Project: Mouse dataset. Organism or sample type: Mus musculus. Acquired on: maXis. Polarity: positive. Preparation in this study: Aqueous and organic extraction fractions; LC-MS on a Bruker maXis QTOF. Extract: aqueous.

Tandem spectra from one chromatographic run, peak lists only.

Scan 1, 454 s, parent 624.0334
-----
m=269.9344;h=1
m=287.9495;h=1
m=289.9421;h=2
m=331.9535;h=2
m=351.9594;h=1
m=393.9714;h=3
m=413.9758;h=2
m=415.9701;h=2
m=455.9888;h=3
m=457.9822;h=1
m=475.9936;h=3
m=477.9879;h=6
m=540.0046;h=12
m=541.0106;h=2
m=558.0135;h=4
m=559.0191;h=1
m=622.0292;h=100
m=624.0341;h=4
-----

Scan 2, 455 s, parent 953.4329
-----
m=110.0699;h=43
m=120.0797;h=100
m=129.0996;h=52
m=136.0740;h=67
m=138.0513;h=69
m=159.0906;h=51
m=173.1257;h=38
m=187.0828;h=27
m=197.1252;h=27
m=201.1204;h=32
m=204.0845;h=42
m=229.1129;h=37
m=240.1292;h=30
m=242.1096;h=33
m=244.0903;h=27
m=379.2108;h=29
m=543.3257;h=27
m=551.8096;h=30
-----

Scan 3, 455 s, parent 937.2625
-----
m=110.0700;h=36
m=120.0788;h=100
m=129.1015;h=99
m=136.0754;h=51
m=159.0959;h=29
m=161.0714;h=25
m=169.0956;h=37
m=171.1104;h=25
m=173.1288;h=25
m=187.1407;h=28
m=201.1231;h=32
m=228.1346;h=25
m=235.1073;h=25
m=240.1366;h=26
m=247.1436;h=26
m=298.1777;h=26
m=459.2379;h=29
m=873.4377;h=34
-----

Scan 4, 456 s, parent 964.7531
-----
m=110.0711;h=30
m=120.0796;h=70
m=129.1018;h=100
m=136.0742;h=50
m=159.0938;h=68
m=166.0559;h=33
m=186.0886;h=32
m=203.1002;h=40
m=204.0868;h=48
m=214.1204;h=34
m=228.1283;h=42
m=233.1612;h=34
m=420.2205;h=38
m=673.3633;h=30
m=689.9072;h=34
m=741.3882;h=32
m=824.8099;h=30
m=867.4186;h=30
-----

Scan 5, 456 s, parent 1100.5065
-----
m=110.0729;h=26
m=120.0816;h=59
m=129.0996;h=31
m=136.0743;h=28
m=138.0535;h=38
m=144.0658;h=34
m=155.0749;h=26
m=159.0910;h=27
m=168.0642;h=27
m=187.1445;h=26
m=203.1077;h=32
m=204.0879;h=100
m=209.0887;h=25
m=217.1383;h=27
m=233.1325;h=35
m=295.1360;h=30
m=779.4092;h=35
m=907.6885;h=28
-----

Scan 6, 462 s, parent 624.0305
-----
m=269.9373;h=1
m=289.9422;h=1
m=331.9529;h=3
m=351.9579;h=1
m=391.9779;h=1
m=393.9698;h=3
m=413.9754;h=3
m=415.9698;h=2
m=455.9876;h=2
m=475.9934;h=4
m=477.9883;h=5
m=478.9868;h=1
m=540.0043;h=13
m=541.0046;h=2
m=558.0160;h=4
m=559.0152;h=1
m=622.0281;h=100
m=624.0278;h=3
-----

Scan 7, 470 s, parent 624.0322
-----
m=269.9362;h=1
m=274.9334;h=1
m=329.9550;h=1
m=331.9525;h=3
m=333.9487;h=1
m=351.9622;h=2
m=393.9711;h=4
m=413.9759;h=2
m=415.9714;h=2
m=455.9875;h=3
m=475.9948;h=3
m=477.9920;h=7
m=540.0058;h=13
m=541.0059;h=3
m=558.0162;h=4
m=559.0201;h=1
m=622.0287;h=100
m=624.0325;h=3
-----

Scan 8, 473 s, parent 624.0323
-----
m=269.9350;h=1
m=290.9321;h=1
m=329.9572;h=1
m=331.9537;h=2
m=351.9572;h=1
m=373.9617;h=1
m=393.9718;h=4
m=413.9721;h=2
m=415.9724;h=2
m=455.9890;h=3
m=475.9928;h=4
m=477.9886;h=6
m=478.9844;h=1
m=540.0050;h=13
m=541.0056;h=3
m=558.0128;h=6
m=622.0286;h=100
m=624.0329;h=3
-----

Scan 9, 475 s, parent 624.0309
-----
m=289.9432;h=1
m=311.9490;h=1
m=331.9522;h=2
m=351.9588;h=2
m=353.9535;h=1
m=393.9674;h=3
m=413.9741;h=2
m=415.9734;h=2
m=455.9870;h=3
m=457.9830;h=1
m=475.9948;h=3
m=477.9882;h=5
m=540.0041;h=14
m=541.0115;h=2
m=558.0143;h=4
m=559.0168;h=1
m=622.0287;h=100
m=624.0309;h=3
-----

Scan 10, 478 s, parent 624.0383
-----
m=331.9538;h=1
m=393.9702;h=3
m=413.9770;h=2
m=415.9731;h=2
m=455.9861;h=3
m=457.9821;h=1
m=475.9922;h=4
m=477.9886;h=4
m=540.0043;h=15
m=541.0093;h=2
m=558.0144;h=4
m=622.0289;h=100
m=624.0347;h=3
-----

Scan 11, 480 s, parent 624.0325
-----
m=269.9371;h=1
m=289.9439;h=2
m=331.9527;h=1
m=351.9584;h=2
m=353.9546;h=2
m=373.9618;h=1
m=393.9705;h=4
m=413.9753;h=2
m=415.9727;h=2
m=455.9868;h=3
m=475.9933;h=4
m=477.9899;h=7
m=478.9865;h=1
m=540.0044;h=15
m=541.0073;h=3
m=558.0151;h=5
m=622.0289;h=100
m=624.0283;h=3
-----

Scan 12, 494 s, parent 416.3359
-----
m=93.0743;h=16
m=133.0600;h=19
m=144.1037;h=42
m=145.0490;h=21
m=145.1044;h=17
m=157.0528;h=15
m=158.0371;h=16
m=164.9642;h=15
m=175.9146;h=18
m=199.1461;h=14
m=205.9865;h=18
m=206.9331;h=23
m=244.2238;h=17
m=276.1045;h=15
m=288.2463;h=16
m=321.0331;h=16
m=334.0060;h=15
m=416.3348;h=100
-----

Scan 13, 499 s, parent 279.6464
-----
m=104.1072;h=33
m=112.9893;h=19
m=118.9190;h=21
m=124.9980;h=90
m=135.9215;h=15
m=136.9299;h=31
m=139.0291;h=21
m=154.9423;h=14
m=158.9341;h=19
m=162.9475;h=31
m=166.0619;h=28
m=180.9552;h=27
m=181.0255;h=29
m=184.0729;h=100
m=185.0393;h=17
m=192.9590;h=22
m=240.0987;h=48
m=241.1080;h=15
-----

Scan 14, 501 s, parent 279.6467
-----
m=104.1069;h=40
m=110.9750;h=16
m=112.9892;h=25
m=118.9179;h=34
m=124.9987;h=73
m=136.9303;h=59
m=151.0179;h=12
m=154.9388;h=15
m=162.9463;h=40
m=166.0626;h=38
m=180.9562;h=28
m=181.0262;h=27
m=184.0726;h=100
m=192.9548;h=19
m=198.9688;h=17
m=210.9683;h=18
m=221.0841;h=18
m=240.0995;h=41
-----

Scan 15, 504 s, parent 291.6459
-----
m=86.0926;h=14
m=109.1002;h=14
m=112.9926;h=27
m=118.9221;h=20
m=124.9994;h=51
m=136.9332;h=35
m=154.9392;h=20
m=158.9541;h=15
m=162.8926;h=14
m=162.9455;h=40
m=180.9516;h=18
m=184.0734;h=100
m=198.9683;h=23
m=240.0349;h=17
m=240.1015;h=58
m=241.0957;h=14
m=242.0577;h=15
m=270.9109;h=14
-----

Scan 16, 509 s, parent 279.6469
-----
m=104.1053;h=41
m=112.9906;h=34
m=118.9195;h=28
m=124.9989;h=38
m=131.0006;h=10
m=136.9312;h=49
m=154.9412;h=21
m=162.9467;h=56
m=166.0614;h=22
m=180.9570;h=43
m=181.0257;h=9
m=184.0725;h=100
m=192.9569;h=24
m=198.9672;h=18
m=210.9666;h=21
m=216.9801;h=9
m=228.9796;h=14
m=240.0984;h=18
-----

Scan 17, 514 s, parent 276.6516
-----
m=91.0520;h=12
m=104.1047;h=59
m=118.9184;h=31
m=121.1078;h=13
m=125.0001;h=39
m=131.0012;h=19
m=133.0278;h=17
m=134.1089;h=13
m=136.9297;h=62
m=162.9441;h=70
m=166.0594;h=24
m=169.1054;h=13
m=180.9556;h=41
m=184.0729;h=100
m=192.9559;h=24
m=194.9362;h=30
m=201.0350;h=13
m=216.9812;h=26
-----

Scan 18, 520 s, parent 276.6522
-----
m=56.0110;h=18
m=104.1054;h=40
m=112.9879;h=39
m=118.9201;h=22
m=123.1163;h=18
m=124.9986;h=26
m=136.9315;h=55
m=149.0088;h=22
m=162.9491;h=33
m=166.0630;h=23
m=180.9575;h=46
m=181.0236;h=17
m=184.0726;h=100
m=192.9562;h=25
m=211.9678;h=19
m=213.9447;h=17
m=224.1105;h=16
m=228.9793;h=22
-----

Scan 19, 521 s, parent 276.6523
-----
m=104.1061;h=22
m=112.9907;h=48
m=118.9187;h=39
m=124.9984;h=36
m=131.0033;h=17
m=131.9992;h=13
m=136.9299;h=48
m=158.0398;h=14
m=162.9469;h=41
m=180.9562;h=47
m=184.0729;h=100
m=185.0762;h=31
m=188.9491;h=13
m=192.9597;h=28
m=198.9691;h=15
m=208.9298;h=21
m=210.9666;h=16
m=228.9757;h=21
-----

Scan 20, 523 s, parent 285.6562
-----
m=104.1067;h=18
m=112.9905;h=23
m=118.9195;h=19
m=124.9999;h=24
m=135.9226;h=10
m=136.9303;h=48
m=154.9406;h=15
m=162.9458;h=37
m=172.9527;h=9
m=180.9577;h=14
m=184.0725;h=100
m=185.0768;h=8
m=192.9554;h=30
m=198.9651;h=12
m=210.9659;h=30
m=222.0192;h=8
m=228.9766;h=8
m=240.0301;h=11
-----

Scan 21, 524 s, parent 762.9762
-----
m=104.1059;h=100
m=120.0787;h=9
m=184.0722;h=33
m=313.2717;h=11
m=459.2487;h=95
m=460.2628;h=18
m=477.2676;h=10
m=478.3300;h=28
m=485.7777;h=11
m=486.2779;h=13
m=486.7820;h=9
m=496.3371;h=30
m=497.3388;h=16
m=515.3121;h=48
m=515.8145;h=26
m=516.3157;h=13
m=518.3206;h=65
m=519.3243;h=20
-----

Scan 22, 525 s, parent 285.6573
-----
m=104.1061;h=51
m=112.9912;h=50
m=118.9200;h=34
m=124.9986;h=20
m=135.9226;h=11
m=136.9300;h=56
m=139.0286;h=10
m=154.9401;h=22
m=162.9463;h=40
m=163.0143;h=13
m=166.0613;h=13
m=180.9549;h=28
m=184.0726;h=100
m=192.9559;h=29
m=198.9663;h=22
m=208.0069;h=11
m=210.9667;h=20
m=226.0102;h=11
-----

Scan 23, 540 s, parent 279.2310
-----
m=104.1062;h=41
m=112.9905;h=22
m=118.9188;h=24
m=124.9973;h=17
m=136.9301;h=100
m=149.1290;h=19
m=154.9389;h=38
m=162.9472;h=43
m=163.0159;h=25
m=166.0595;h=13
m=172.9510;h=16
m=180.9578;h=19
m=184.0711;h=84
m=185.0830;h=16
m=192.9572;h=25
m=210.9684;h=24
m=228.9763;h=21
m=240.0377;h=13
-----

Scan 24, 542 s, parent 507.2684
-----
m=104.1056;h=20
m=124.9993;h=9
m=176.9903;h=9
m=184.0716;h=100
m=195.0035;h=14
m=247.0528;h=4
m=258.1062;h=4
m=313.2728;h=12
m=314.2635;h=5
m=327.2831;h=4
m=335.1926;h=5
m=337.2722;h=17
m=338.2681;h=4
m=339.2787;h=4
m=366.3500;h=4
m=381.9673;h=4
m=492.3465;h=12
m=507.2707;h=20
-----

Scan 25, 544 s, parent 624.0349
-----
m=351.9610;h=1
m=393.9711;h=3
m=413.9758;h=3
m=415.9695;h=2
m=455.9851;h=3
m=457.9856;h=1
m=475.9918;h=3
m=477.9904;h=4
m=540.0054;h=12
m=541.0106;h=2
m=558.0171;h=5
m=622.0295;h=100
m=624.0324;h=3
-----

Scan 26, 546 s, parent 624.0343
-----
m=269.9383;h=1
m=289.9407;h=1
m=331.9529;h=1
m=351.9560;h=1
m=352.9430;h=1
m=393.9710;h=4
m=395.9631;h=1
m=413.9762;h=2
m=415.9723;h=1
m=455.9898;h=2
m=475.9922;h=3
m=477.9893;h=6
m=540.0054;h=13
m=541.0063;h=2
m=558.0157;h=4
m=622.0288;h=100
m=624.0315;h=3
-----

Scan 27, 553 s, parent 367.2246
-----
m=105.0662;h=73
m=121.0872;h=89
m=130.0808;h=57
m=131.0868;h=77
m=132.0805;h=75
m=134.0960;h=71
m=146.0920;h=80
m=147.0848;h=58
m=147.1138;h=68
m=148.1124;h=50
m=174.1234;h=79
m=175.1331;h=100
m=259.8908;h=53
m=280.2021;h=66
m=324.1803;h=51
m=349.1990;h=70
m=365.1939;h=70
m=365.2842;h=63
-----

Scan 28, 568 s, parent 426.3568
-----
m=121.1025;h=12
m=135.1156;h=10
m=144.1017;h=10
m=152.1506;h=6
m=154.1456;h=7
m=157.0494;h=10
m=164.0146;h=7
m=170.1655;h=7
m=181.1501;h=6
m=185.0689;h=9
m=198.9662;h=7
m=295.8475;h=6
m=299.6732;h=7
m=354.1941;h=7
m=361.2027;h=7
m=367.2782;h=12
m=368.2852;h=7
m=426.3553;h=100
-----

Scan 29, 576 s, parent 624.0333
-----
m=289.9432;h=1
m=311.9478;h=1
m=331.9525;h=2
m=333.9485;h=1
m=351.9629;h=2
m=393.9707;h=5
m=395.9697;h=1
m=413.9776;h=3
m=415.9754;h=2
m=455.9869;h=3
m=475.9949;h=5
m=476.9964;h=1
m=477.9898;h=6
m=540.0066;h=15
m=541.0081;h=2
m=558.0163;h=6
m=622.0300;h=100
m=624.0333;h=3
-----

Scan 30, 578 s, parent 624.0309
-----
m=289.9440;h=2
m=309.9485;h=1
m=331.9513;h=2
m=351.9572;h=2
m=393.9701;h=3
m=413.9788;h=2
m=415.9709;h=3
m=455.9890;h=3
m=457.9810;h=1
m=475.9922;h=4
m=477.9870;h=6
m=540.0051;h=13
m=541.0054;h=2
m=558.0154;h=4
m=622.0290;h=100
m=624.0315;h=3
-----

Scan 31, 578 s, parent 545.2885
-----
m=104.1062;h=20
m=120.9645;h=23
m=154.9418;h=16
m=184.0732;h=33
m=194.9994;h=24
m=207.9999;h=39
m=341.3041;h=100
m=342.3061;h=14
m=364.9634;h=14
m=443.2492;h=42
m=459.2161;h=18
m=461.2620;h=87
m=462.2682;h=28
m=477.2191;h=33
m=487.2816;h=53
m=488.2917;h=18
m=524.3701;h=17
m=534.2534;h=18
-----

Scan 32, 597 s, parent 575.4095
-----
m=132.0746;h=10
m=139.1429;h=12
m=184.0708;h=31
m=185.0122;h=11
m=186.9202;h=10
m=188.9227;h=10
m=264.9332;h=11
m=301.8790;h=12
m=312.9789;h=11
m=383.2132;h=10
m=391.7969;h=10
m=393.3387;h=20
m=402.4495;h=11
m=415.4082;h=11
m=439.0096;h=14
m=470.0169;h=13
m=473.3495;h=11
m=575.4109;h=100
-----

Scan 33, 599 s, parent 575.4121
-----
m=97.1012;h=10
m=98.9832;h=12
m=105.1127;h=10
m=120.9647;h=9
m=136.9495;h=9
m=159.0922;h=9
m=311.0559;h=10
m=319.1424;h=10
m=367.0820;h=11
m=392.8455;h=12
m=397.2085;h=12
m=419.1892;h=10
m=450.0367;h=13
m=463.9786;h=11
m=469.9393;h=10
m=471.1136;h=10
m=536.8691;h=10
m=575.4151;h=100
-----

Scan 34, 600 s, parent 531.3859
-----
m=117.9628;h=8
m=174.8841;h=9
m=218.2170;h=8
m=238.8952;h=7
m=242.9596;h=9
m=292.9251;h=8
m=315.1657;h=15
m=359.2578;h=9
m=368.9376;h=8
m=380.3590;h=8
m=396.3166;h=9
m=426.9877;h=9
m=437.1685;h=7
m=456.9578;h=8
m=458.1157;h=9
m=528.1982;h=8
m=528.8525;h=11
m=531.3845;h=100
-----

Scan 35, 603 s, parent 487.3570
-----
m=97.9916;h=13
m=243.1456;h=14
m=270.0139;h=14
m=271.0122;h=14
m=282.8953;h=14
m=294.8557;h=17
m=295.1667;h=15
m=308.9602;h=13
m=309.2086;h=14
m=315.1668;h=21
m=337.0937;h=15
m=339.1137;h=16
m=341.9710;h=13
m=365.0255;h=14
m=394.4088;h=14
m=401.8825;h=14
m=407.3871;h=13
m=487.3553;h=100
-----

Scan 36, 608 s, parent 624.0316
-----
m=269.9397;h=1
m=287.9458;h=1
m=291.9352;h=1
m=351.9589;h=2
m=373.9619;h=1
m=393.9702;h=2
m=413.9725;h=2
m=415.9691;h=2
m=455.9853;h=3
m=475.9921;h=3
m=477.9879;h=4
m=478.9865;h=1
m=540.0052;h=13
m=541.0095;h=2
m=558.0177;h=4
m=559.0167;h=1
m=622.0295;h=100
m=624.0342;h=3
-----

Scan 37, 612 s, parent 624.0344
-----
m=269.9367;h=1
m=291.9409;h=1
m=331.9540;h=2
m=351.9586;h=1
m=373.9673;h=1
m=393.9691;h=3
m=411.9800;h=1
m=413.9751;h=2
m=415.9691;h=2
m=455.9899;h=3
m=457.9867;h=1
m=475.9984;h=2
m=477.9883;h=6
m=540.0044;h=15
m=541.0103;h=1
m=558.0155;h=5
m=622.0292;h=100
m=624.0301;h=3
-----

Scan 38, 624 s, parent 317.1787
-----
m=91.0539;h=6
m=105.0707;h=8
m=110.9753;h=13
m=117.0679;h=7
m=124.9908;h=7
m=128.9861;h=8
m=129.0673;h=7
m=131.0862;h=9
m=144.0927;h=6
m=145.1012;h=15
m=157.0988;h=10
m=159.1172;h=8
m=209.0794;h=8
m=243.2076;h=9
m=245.1109;h=11
m=261.1223;h=8
m=297.1383;h=6
m=317.1773;h=100
-----

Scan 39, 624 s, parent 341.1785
-----
m=91.0501;h=12
m=111.9794;h=11
m=119.0153;h=12
m=133.0309;h=10
m=147.1186;h=16
m=153.0874;h=11
m=183.0331;h=13
m=205.0522;h=11
m=219.0997;h=14
m=251.0952;h=11
m=301.2007;h=12
m=302.2110;h=12
m=303.1795;h=13
m=317.1800;h=30
m=318.1808;h=19
m=319.2109;h=10
m=335.1855;h=16
m=341.1801;h=100
-----

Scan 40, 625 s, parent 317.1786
-----
m=97.9637;h=4
m=105.0001;h=6
m=105.0694;h=7
m=135.1134;h=7
m=145.0368;h=5
m=145.0971;h=8
m=153.0198;h=6
m=153.0654;h=4
m=155.1109;h=4
m=161.1017;h=4
m=173.1277;h=5
m=179.0433;h=4
m=201.0746;h=4
m=243.1476;h=6
m=243.2016;h=6
m=261.1106;h=4
m=315.1562;h=5
m=317.1779;h=100
-----

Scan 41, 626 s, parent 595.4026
-----
m=151.0383;h=2
m=157.8370;h=2
m=171.0860;h=2
m=301.1996;h=6
m=302.2097;h=3
m=303.2088;h=2
m=317.1776;h=100
m=318.1816;h=32
m=319.1850;h=3
m=335.1886;h=52
m=336.1917;h=11
m=337.1915;h=4
m=341.1806;h=6
m=353.2025;h=3
m=365.1741;h=3
m=389.3308;h=2
m=457.3747;h=2
m=511.2659;h=3
-----

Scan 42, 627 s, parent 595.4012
-----
m=113.0180;h=4
m=129.1021;h=7
m=156.9730;h=5
m=216.0000;h=4
m=238.0890;h=4
m=301.1956;h=8
m=303.2305;h=6
m=317.0800;h=4
m=317.1777;h=100
m=318.1815;h=27
m=318.8118;h=4
m=335.1885;h=64
m=336.1875;h=23
m=340.9967;h=5
m=341.1844;h=10
m=342.1874;h=5
m=437.0270;h=4
m=515.0033;h=5
-----

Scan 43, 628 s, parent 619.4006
-----
m=289.9421;h=10
m=317.1763;h=7
m=331.9532;h=11
m=341.1785;h=100
m=342.1808;h=13
m=359.1884;h=10
m=373.9610;h=8
m=393.9695;h=22
m=413.9748;h=18
m=415.9710;h=11
m=455.9865;h=21
m=457.9842;h=9
m=475.9934;h=19
m=477.9887;h=38
m=540.0070;h=90
m=541.0154;h=11
m=558.0139;h=26
m=601.4285;h=7
-----

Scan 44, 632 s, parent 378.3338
-----
m=93.0744;h=14
m=119.0852;h=12
m=135.1174;h=11
m=137.1406;h=14
m=141.9672;h=12
m=163.9918;h=12
m=164.9952;h=11
m=232.9274;h=14
m=251.0985;h=12
m=289.9180;h=12
m=295.2354;h=13
m=313.2219;h=13
m=317.1751;h=32
m=318.1852;h=18
m=335.1934;h=20
m=341.1757;h=20
m=345.1808;h=14
m=378.3307;h=100
-----

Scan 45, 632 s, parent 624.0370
-----
m=269.9383;h=1
m=289.9420;h=1
m=331.9536;h=2
m=351.9626;h=2
m=371.9662;h=1
m=393.9698;h=3
m=395.9622;h=1
m=413.9774;h=2
m=415.9716;h=2
m=455.9859;h=4
m=457.9866;h=2
m=475.9903;h=3
m=477.9867;h=4
m=540.0049;h=14
m=541.0084;h=3
m=558.0154;h=5
m=622.0284;h=100
m=624.0331;h=3
-----

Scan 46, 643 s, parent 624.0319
-----
m=125.9911;h=1
m=269.9364;h=1
m=290.9263;h=1
m=353.9586;h=1
m=393.9723;h=4
m=394.9681;h=1
m=395.9641;h=1
m=413.9735;h=1
m=415.9728;h=2
m=455.9895;h=4
m=475.9905;h=2
m=477.9872;h=5
m=540.0053;h=14
m=541.0090;h=2
m=558.0173;h=6
m=622.0289;h=100
m=624.0310;h=3
-----

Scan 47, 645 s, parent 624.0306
-----
m=331.9536;h=2
m=333.9490;h=1
m=351.9600;h=2
m=352.9403;h=1
m=393.9685;h=4
m=413.9772;h=2
m=415.9710;h=3
m=416.9680;h=1
m=455.9866;h=3
m=475.9939;h=3
m=477.9878;h=7
m=540.0056;h=12
m=541.0055;h=2
m=558.0141;h=5
m=559.0193;h=1
m=622.0287;h=100
m=624.0361;h=4
-----

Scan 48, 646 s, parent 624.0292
-----
m=289.9439;h=2
m=331.9504;h=3
m=391.9706;h=1
m=393.9714;h=3
m=413.9749;h=2
m=415.9693;h=2
m=455.9848;h=2
m=457.9767;h=1
m=475.9897;h=3
m=477.9876;h=5
m=478.9851;h=1
m=540.0043;h=13
m=541.0082;h=1
m=558.0172;h=5
m=622.0288;h=100
m=624.0356;h=1
-----

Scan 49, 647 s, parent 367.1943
-----
m=98.9753;h=12
m=133.0485;h=12
m=145.0259;h=15
m=145.0739;h=14
m=176.9959;h=13
m=188.0892;h=14
m=191.0377;h=19
m=191.1037;h=12
m=204.0203;h=13
m=209.0443;h=17
m=231.0665;h=14
m=252.9214;h=16
m=281.1837;h=16
m=285.9397;h=14
m=290.1011;h=14
m=299.1953;h=27
m=317.1974;h=33
m=367.1913;h=100
-----

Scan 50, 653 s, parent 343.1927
-----
m=97.9633;h=11
m=123.0089;h=10
m=133.0996;h=15
m=145.0995;h=12
m=154.0263;h=12
m=157.0303;h=12
m=175.0434;h=10
m=181.0969;h=15
m=193.0560;h=15
m=211.0643;h=10
m=227.1259;h=12
m=245.0902;h=12
m=249.0841;h=10
m=319.1949;h=38
m=321.2264;h=12
m=337.2058;h=65
m=338.2044;h=15
m=343.1926;h=100
-----

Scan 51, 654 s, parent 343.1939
-----
m=107.0827;h=10
m=110.9737;h=10
m=121.0993;h=10
m=131.0827;h=16
m=139.0067;h=9
m=165.0231;h=11
m=171.0335;h=10
m=175.1427;h=12
m=187.0412;h=10
m=209.1271;h=9
m=287.2394;h=9
m=303.2167;h=11
m=319.1933;h=100
m=320.1995;h=21
m=321.2271;h=16
m=337.2035;h=100
m=338.2085;h=26
m=343.1924;h=81
-----

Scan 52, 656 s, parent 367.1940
-----
m=95.0199;h=8
m=104.9960;h=8
m=152.0148;h=8
m=175.0275;h=8
m=181.0521;h=13
m=187.0289;h=7
m=193.0427;h=9
m=237.0766;h=7
m=277.1099;h=7
m=303.2293;h=8
m=319.1938;h=57
m=320.1985;h=25
m=337.2039;h=100
m=338.2055;h=26
m=341.2014;h=8
m=344.2173;h=7
m=355.2136;h=13
m=367.1924;h=86
-----

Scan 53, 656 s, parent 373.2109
-----
m=147.9938;h=14
m=148.9954;h=13
m=167.0181;h=14
m=177.1203;h=12
m=197.0088;h=13
m=223.0205;h=13
m=225.0760;h=13
m=234.9913;h=15
m=290.0873;h=13
m=290.6808;h=12
m=327.2131;h=14
m=328.2210;h=12
m=330.1109;h=12
m=332.1390;h=13
m=332.1740;h=15
m=333.1214;h=15
m=333.1686;h=14
m=373.2106;h=100
-----

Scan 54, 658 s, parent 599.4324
-----
m=303.2166;h=2
m=317.1692;h=1
m=319.1939;h=85
m=320.1969;h=19
m=321.2216;h=3
m=322.2337;h=1
m=337.1534;h=1
m=337.2048;h=100
m=338.2075;h=17
m=339.2083;h=3
m=355.2159;h=13
m=356.2186;h=4
m=543.3373;h=3
-----

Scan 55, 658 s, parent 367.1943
-----
m=97.9675;h=4
m=129.9288;h=4
m=153.0228;h=5
m=169.1028;h=4
m=172.0322;h=4
m=177.0621;h=7
m=227.0840;h=5
m=253.1525;h=4
m=287.1593;h=5
m=319.1923;h=100
m=320.1995;h=28
m=324.2009;h=4
m=337.2031;h=93
m=338.2075;h=22
m=339.2053;h=6
m=343.1913;h=6
m=355.2158;h=15
m=367.1910;h=40
-----

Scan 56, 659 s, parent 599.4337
-----
m=303.2174;h=2
m=319.1940;h=78
m=320.1980;h=14
m=321.2065;h=2
m=321.2152;h=3
m=337.2046;h=100
m=338.2071;h=24
m=339.2089;h=5
m=341.1998;h=1
m=355.2151;h=11
m=356.2186;h=2
m=357.2182;h=1
m=543.3415;h=2
-----

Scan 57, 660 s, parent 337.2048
-----
m=130.9969;h=26
m=140.9838;h=24
m=142.9778;h=22
m=151.0032;h=25
m=153.0215;h=31
m=157.0146;h=28
m=165.0002;h=25
m=165.0193;h=29
m=170.9936;h=33
m=181.0139;h=24
m=185.0085;h=36
m=189.0072;h=49
m=203.0192;h=24
m=225.0395;h=27
m=239.0595;h=27
m=319.1946;h=69
m=320.2003;h=28
m=337.2043;h=100
-----

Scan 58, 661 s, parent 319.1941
-----
m=105.0711;h=9
m=110.9749;h=8
m=119.0877;h=8
m=128.9835;h=8
m=133.1005;h=9
m=149.1282;h=6
m=153.0175;h=6
m=154.0324;h=9
m=174.8999;h=6
m=175.0763;h=8
m=175.1448;h=6
m=185.0502;h=8
m=222.0882;h=9
m=225.0821;h=9
m=229.1190;h=6
m=239.0932;h=6
m=248.1178;h=7
m=319.1933;h=100
-----

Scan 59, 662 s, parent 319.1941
-----
m=97.9638;h=7
m=107.0879;h=10
m=110.9747;h=12
m=125.1016;h=5
m=133.0318;h=7
m=143.0016;h=8
m=147.1140;h=5
m=161.1321;h=7
m=167.0363;h=6
m=169.1082;h=5
m=175.1475;h=8
m=185.0513;h=6
m=227.0962;h=7
m=239.0962;h=6
m=257.1068;h=6
m=281.1365;h=5
m=303.2153;h=6
m=319.1933;h=100
-----

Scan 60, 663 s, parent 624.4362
-----
m=321.2277;h=3
m=331.9555;h=2
m=343.1936;h=43
m=344.1961;h=12
m=345.2018;h=2
m=351.9620;h=3
m=361.2055;h=8
m=362.2067;h=2
m=393.9713;h=4
m=413.9788;h=3
m=415.9713;h=2
m=455.9865;h=4
m=475.9932;h=2
m=477.9895;h=6
m=540.0057;h=13
m=558.0155;h=5
m=605.4441;h=3
m=622.0289;h=100
-----

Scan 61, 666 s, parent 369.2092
-----
m=98.9753;h=20
m=105.0033;h=11
m=110.9749;h=14
m=117.0351;h=10
m=166.0782;h=10
m=168.0177;h=10
m=185.0448;h=10
m=191.0744;h=14
m=209.0802;h=14
m=215.1680;h=10
m=221.0811;h=10
m=229.0829;h=15
m=244.9149;h=12
m=313.1394;h=13
m=313.9515;h=11
m=321.1977;h=13
m=367.1943;h=16
m=369.2073;h=100
-----

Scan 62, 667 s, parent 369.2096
-----
m=130.9996;h=11
m=147.1177;h=13
m=153.0310;h=17
m=172.0344;h=12
m=177.0490;h=11
m=193.0491;h=13
m=205.0850;h=11
m=228.9715;h=11
m=234.1045;h=12
m=239.0953;h=12
m=269.1094;h=11
m=319.1916;h=15
m=320.1994;h=11
m=321.1904;h=11
m=323.1812;h=13
m=327.2137;h=14
m=367.1927;h=14
m=369.2114;h=100
-----

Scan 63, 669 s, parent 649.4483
-----
m=112.9885;h=6
m=167.0465;h=7
m=173.1226;h=6
m=194.9306;h=6
m=353.2314;h=7
m=367.1933;h=11
m=368.9721;h=8
m=369.2096;h=100
m=370.2112;h=42
m=371.2257;h=9
m=387.2223;h=8
m=388.2224;h=6
m=478.6907;h=6
m=508.7762;h=6
m=509.6654;h=7
m=518.0793;h=6
m=593.9763;h=6
m=595.2380;h=6
-----

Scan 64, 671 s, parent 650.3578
-----
m=138.0507;h=13
m=186.0692;h=13
m=194.0202;h=15
m=243.0186;h=17
m=245.1703;h=13
m=251.1498;h=12
m=282.9024;h=16
m=334.1299;h=12
m=365.0868;h=17
m=365.1210;h=15
m=367.1892;h=21
m=369.2107;h=100
m=370.2057;h=32
m=370.2640;h=13
m=386.1019;h=17
m=387.7579;h=14
m=468.3034;h=13
m=569.3224;h=19
-----

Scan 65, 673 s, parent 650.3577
-----
m=186.0755;h=49
m=189.0047;h=24
m=204.0874;h=29
m=219.0235;h=17
m=310.1613;h=28
m=345.2042;h=20
m=353.2298;h=26
m=363.0639;h=19
m=363.2193;h=19
m=365.0959;h=20
m=369.2096;h=38
m=386.7694;h=24
m=467.7877;h=76
m=468.2899;h=22
m=468.7889;h=28
m=569.3271;h=23
m=569.8352;h=22
m=650.3517;h=100
-----

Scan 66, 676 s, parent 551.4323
-----
m=123.1216;h=9
m=126.1008;h=9
m=184.1254;h=12
m=257.2487;h=21
m=275.2357;h=9
m=275.2614;h=10
m=276.2139;h=9
m=285.2273;h=10
m=295.1941;h=66
m=296.1977;h=15
m=303.2413;h=10
m=313.2025;h=100
m=314.2133;h=14
m=331.1678;h=11
m=331.2153;h=65
m=332.2224;h=15
m=411.3725;h=11
m=439.2182;h=10
-----

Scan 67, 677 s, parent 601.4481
-----
m=129.1021;h=3
m=221.2261;h=3
m=240.1017;h=3
m=302.2114;h=4
m=306.1090;h=4
m=332.2167;h=4
m=343.1960;h=3
m=345.2096;h=100
m=346.2126;h=38
m=349.1995;h=4
m=363.1499;h=4
m=363.2177;h=35
m=364.2252;h=12
m=365.2371;h=4
m=396.6534;h=3
m=493.1924;h=3
m=520.5101;h=3
m=543.3687;h=3
-----

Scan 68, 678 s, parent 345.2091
-----
m=97.9641;h=11
m=107.0108;h=10
m=110.9726;h=19
m=111.9752;h=10
m=128.9868;h=10
m=133.1013;h=12
m=133.9914;h=10
m=138.9997;h=11
m=142.9887;h=12
m=165.0870;h=11
m=173.0516;h=13
m=188.9227;h=13
m=207.0673;h=12
m=208.0761;h=10
m=213.0772;h=18
m=302.2422;h=10
m=343.2130;h=11
m=345.2086;h=100
-----

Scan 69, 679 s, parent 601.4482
-----
m=109.1017;h=4
m=147.9720;h=4
m=216.1375;h=4
m=239.2370;h=7
m=291.1460;h=4
m=301.2500;h=3
m=343.1920;h=4
m=345.2074;h=100
m=345.3693;h=3
m=346.2142;h=23
m=347.2119;h=6
m=348.2194;h=5
m=360.2354;h=3
m=363.2212;h=40
m=364.2234;h=9
m=374.0816;h=4
m=386.2229;h=5
m=584.5010;h=3
-----

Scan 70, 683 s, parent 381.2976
-----
m=169.0565;h=9
m=206.0811;h=10
m=207.1023;h=10
m=245.9377;h=10
m=279.2117;h=15
m=285.2103;h=9
m=295.1925;h=92
m=296.1999;h=12
m=313.2026;h=100
m=313.2459;h=13
m=314.2086;h=20
m=315.2261;h=11
m=317.2115;h=9
m=331.2137;h=57
m=332.2162;h=15
m=345.2114;h=11
m=360.2466;h=32
m=381.2920;h=16
-----

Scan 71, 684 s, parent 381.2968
-----
m=113.0943;h=9
m=178.9698;h=11
m=251.1270;h=12
m=279.2233;h=14
m=280.2281;h=10
m=295.1932;h=95
m=296.1994;h=26
m=297.2280;h=17
m=298.2306;h=16
m=313.2046;h=100
m=314.2060;h=10
m=331.2154;h=93
m=332.2177;h=19
m=333.2155;h=11
m=335.2103;h=11
m=342.2424;h=20
m=345.2040;h=14
m=360.2542;h=14
-----

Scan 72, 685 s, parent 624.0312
-----
m=269.9368;h=1
m=290.9268;h=1
m=331.9543;h=2
m=351.9598;h=2
m=369.2076;h=2
m=393.9695;h=2
m=413.9766;h=2
m=415.9719;h=2
m=416.9571;h=1
m=455.9875;h=4
m=457.9802;h=2
m=475.9946;h=3
m=477.9889;h=5
m=540.0031;h=14
m=541.0054;h=2
m=558.0124;h=5
m=622.0291;h=100
m=624.0327;h=4
-----

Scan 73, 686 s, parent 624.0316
-----
m=269.9388;h=1
m=289.9421;h=2
m=331.9538;h=2
m=351.9561;h=2
m=369.2071;h=1
m=373.9603;h=1
m=393.9670;h=3
m=395.9673;h=1
m=413.9753;h=2
m=415.9761;h=2
m=455.9883;h=3
m=475.9904;h=2
m=477.9881;h=6
m=540.0047;h=13
m=541.0085;h=2
m=558.0163;h=4
m=622.0286;h=100
m=624.0300;h=3
-----

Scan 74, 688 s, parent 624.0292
-----
m=248.9780;h=1
m=269.9355;h=1
m=289.9388;h=1
m=331.9508;h=2
m=351.9580;h=1
m=353.9526;h=1
m=393.9734;h=5
m=395.9650;h=1
m=413.9774;h=2
m=415.9713;h=2
m=455.9856;h=3
m=475.9925;h=4
m=477.9854;h=5
m=540.0056;h=14
m=541.0121;h=2
m=558.0162;h=6
m=622.0290;h=100
m=624.0329;h=4
-----
